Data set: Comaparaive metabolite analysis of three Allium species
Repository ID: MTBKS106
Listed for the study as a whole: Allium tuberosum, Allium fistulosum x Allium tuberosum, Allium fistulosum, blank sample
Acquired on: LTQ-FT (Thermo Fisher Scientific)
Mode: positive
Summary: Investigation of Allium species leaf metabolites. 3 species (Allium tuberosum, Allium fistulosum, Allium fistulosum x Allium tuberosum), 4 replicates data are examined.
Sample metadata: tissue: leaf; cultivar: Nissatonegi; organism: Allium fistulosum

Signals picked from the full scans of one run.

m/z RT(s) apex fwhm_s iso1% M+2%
401.039 1695 4.9e4 11 - -
418.066 1695 2.4e4 7 - -
470.356 1695 1.9e4 41 - -
1103.102 1697 8.1e4 37 - -
540.946 1697 4.7e4 84 - -
640.043 1697 3.2e4 18 - -
1102.852 1699 7.3e4 33 115 -
947.223 1699 6.3e4 9 45 -
810.433 1699 4.7e4 41 - -
1102.602 1699 3.5e4 20 - -
224.012 1701 1.0e5 28 - -
195.088 1701 1.4e4 33 - -
1103.323 1702 1.7e4 20 - -
1104.106 1702 1.6e4 23 - -
249.207 1704 2.9e4 13 - -
264.090 1704 2.7e4 53 - -
499.058 1706 3.3e4 9 - -
256.100 1706 3.2e4 7 - -
558.919 1708 3.1e4 7 - -
480.157 1708 1.4e4 22 - -
301.042 1710 7.7e4 11 - -
829.219 1710 5.9e4 7 - -
578.812 1710 1.4e4 21 - -
242.077 1710 1.3e4 9 - -
256.100 1711 4.4e4 6 - -
391.284 1711 2.0e4 114 - -
576.099 1713 5.4e4 24 - -
381.018 1713 1.3e4 37 - -
142.097 1715 4.0e4 39 - -
574.137 1715 1.5e4 19 - -
811.389 1715 1.3e4 13 - -
608.125 1717 4.6e4 32 32 -
503.054 1717 2.2e4 14 - -
609.309 1719 1.6e4 104 - -
282.102 1720 6.0e4 13 - -
266.233 1720 3.2e4 15 - -
308.000 1722 1.8e4 10 - -
609.289 1725 8.0e4 10 - -
249.206 1725 3.5e4 26 - -
224.012 1727 1.0e5 30 - -
418.066 1727 5.0e4 18 - -
495.985 1727 4.9e4 14 - -
611.168 1727 1.5e4 17 - -
284.097 1727 1.5e4 11 - -
223.526 1727 1.3e4 18 - -
518.057 1729 3.6e4 9 - -
541.990 1729 2.8e4 15 - -
242.077 1729 1.3e4 42 - -
224.012 1730 9.0e4 7 - -
487.211 1730 3.0e4 9 - -
253.038 1732 3.3e4 9 - -
609.260 1734 6.2e4 37 - -
376.042 1734 4.5e4 301 - -
266.232 1734 3.5e4 72 - -
818.411 1734 2.4e4 14 - -
531.030 1734 2.2e4 16 - -
1009.312 1734 1.5e4 30 - -
500.964 1738 2.6e4 23 - -
1010.428 1738 1.7e4 9 - -
810.433 1739 4.2e4 13 - -
378.043 1739 1.7e4 30 - -
227.983 1739 1.4e4 110 - -
364.019 1741 3.5e4 7 - -
628.195 1741 1.6e4 37 - -
224.012 1743 9.3e4 9 - -
672.015 1743 2.2e4 18 - -
535.052 1745 1.6e4 11 - -
480.157 1745 1.4e4 21 - -
382.029 1747 2.5e4 13 - -
315.087 1747 1.4e4 23 - -
142.097 1748 3.3e4 13 - -
810.373 1754 5.1e4 498 85 -
235.183 1754 3.1e4 9 - -
274.007 1756 2.1e4 23 - -
810.344 1756 1.6e4 70 - -
610.260 1756 1.4e4 55 - -
142.097 1757 3.9e4 19 - -
249.206 1757 3.3e4 30 - -
470.356 1757 1.9e4 19 - -
578.812 1757 1.4e4 19 - -
1123.675 1761 1.7e4 47 - -
380.036 1761 1.4e4 35 - -
469.353 1762 7.0e4 119 - -
540.612 1762 5.6e4 59 - -
420.222 1762 5.3e4 8 - -
697.182 1762 4.2e4 10 - -
503.054 1762 3.6e4 12 - -
1011.507 1762 2.8e4 7 - -
554.175 1762 2.0e4 37 - -
520.081 1762 1.9e4 10 - -
224.185 1762 1.3e4 10 - -
548.112 1764 1.3e4 14 - -
611.167 1766 1.5e4 10 - -
224.012 1768 1.0e5 9 - -
1495.661 1768 2.1e4 21 - -
419.190 1768 1.9e4 15 - -
609.289 1769 9.0e4 37 - -
242.074 1769 3.5e4 119 - -
812.419 1769 2.0e4 15 - -
1124.678 1769 1.6e4 19 - -
309.998 1769 1.5e4 17 - -
382.028 1769 1.4e4 10 - -
540.946 1771 4.2e4 16 54 -
347.085 1771 3.1e4 108 - -
531.030 1771 2.8e4 7 - -
142.098 1773 3.1e4 9 - -
609.240 1773 1.6e4 18 - -
382.028 1775 1.5e4 18 - -
378.029 1776 2.1e4 49 - -
811.878 1776 1.8e4 9 - -
377.041 1780 5.8e4 278 - -
1123.677 1780 1.7e4 11 - -
559.255 1780 1.4e4 11 - -
640.043 1782 3.1e4 32 - -
696.069 1783 1.8e4 27 - -
610.263 1783 1.5e4 18 - -
381.017 1785 1.2e4 36 - -
474.142 1789 7.9e4 9 - -
284.097 1789 1.5e4 37 - -
224.012 1792 9.9e4 12 - -
640.097 1794 9.4e4 20 20 32
243.072 1794 2.9e4 14 - -
415.055 1794 1.9e4 30 - -
540.946 1797 5.4e4 20 - -
223.064 1799 4.9e4 129 - -
558.919 1799 3.0e4 94 - -
541.280 1799 2.3e4 44 - -
609.240 1799 1.5e4 57 - -
142.097 1801 3.7e4 40 - -
535.051 1801 1.6e4 24 - -
249.206 1803 3.4e4 75 - -
315.088 1803 1.5e4 20 - -
347.085 1805 3.1e4 28 - -
1123.676 1805 1.8e4 72 - -
376.032 1807 2.3e4 89 - -
222.016 1807 1.3e4 40 - -
224.012 1809 1.0e5 7 - -
578.311 1812 2.6e4 24 - -
609.070 1812 1.3e4 21 - -
382.029 1814 2.1e4 46 - -
282.101 1816 9.4e4 30 - -
377.041 1818 5.9e4 111 - -
264.090 1820 3.1e4 116 - -
419.191 1820 1.9e4 48 - -
236.184 1822 4.3e4 15 - -
628.194 1822 2.0e4 36 - -
347.085 1824 3.4e4 110 - -
579.118 1824 1.6e4 22 - -
582.055 1825 1.0e5 11 - -
584.051 1825 3.7e4 9 - -
283.104 1827 1.2e4 69 - -
223.064 1829 6.0e4 30 - -
242.074 1829 3.7e4 43 - -
380.023 1831 1.3e4 179 - -
535.051 1833 2.1e4 24 - -
382.028 1833 1.9e4 28 - -
391.108 1833 1.6e4 50 - -
224.012 1835 1.0e5 9 - -
315.096 1835 2.6e4 52 - -
609.310 1835 1.5e4 73 - -
609.260 1837 6.2e4 102 - -
393.049 1837 1.8e4 17 - -
811.376 1838 2.4e4 35 - -
811.453 1838 1.2e4 32 - -
266.232 1840 3.4e4 47 - -
415.055 1840 2.2e4 8 - -
376.042 1842 4.0e4 49 - -
378.028 1844 1.7e4 47 - -
381.035 1848 3.1e4 227 - -
198.185 1848 1.8e4 36 - -
142.097 1850 4.4e4 28 - -
243.071 1850 4.1e4 44 - -
558.585 1850 3.7e4 24 - -
282.103 1850 1.3e4 19 - -
489.036 1850 1.2e4 19 - -
223.064 1854 3.7e4 11 - -
249.206 1854 2.8e4 11 - -
450.038 1854 2.7e4 13 - -
541.281 1854 2.4e4 43 - -
433.011 1855 3.7e4 16 - -
1120.726 1859 2.0e4 35 - -
391.284 1859 1.7e4 40 - -
283.031 1861 4.0e4 11 - -
244.191 1863 4.6e4 11 - -
415.055 1864 2.3e4 9 - -
1103.700 1864 2.2e4 15 - -
818.412 1864 1.9e4 56 92 -
382.029 1864 1.8e4 23 - -
195.088 1864 1.4e4 16 - -
811.919 1866 8.1e4 577 - -
223.064 1866 4.4e4 18 - -
309.997 1866 1.6e4 69 - -
301.042 1868 1.7e4 23 - -
378.029 1868 1.6e4 24 - -
910.317 1868 1.5e4 16 - -
1118.722 1870 7.3e4 587 - -
1017.078 1870 2.4e4 31 - -
242.074 1872 3.5e4 28 - -
266.232 1872 3.3e4 126 - -
142.097 1874 3.2e4 8 - -
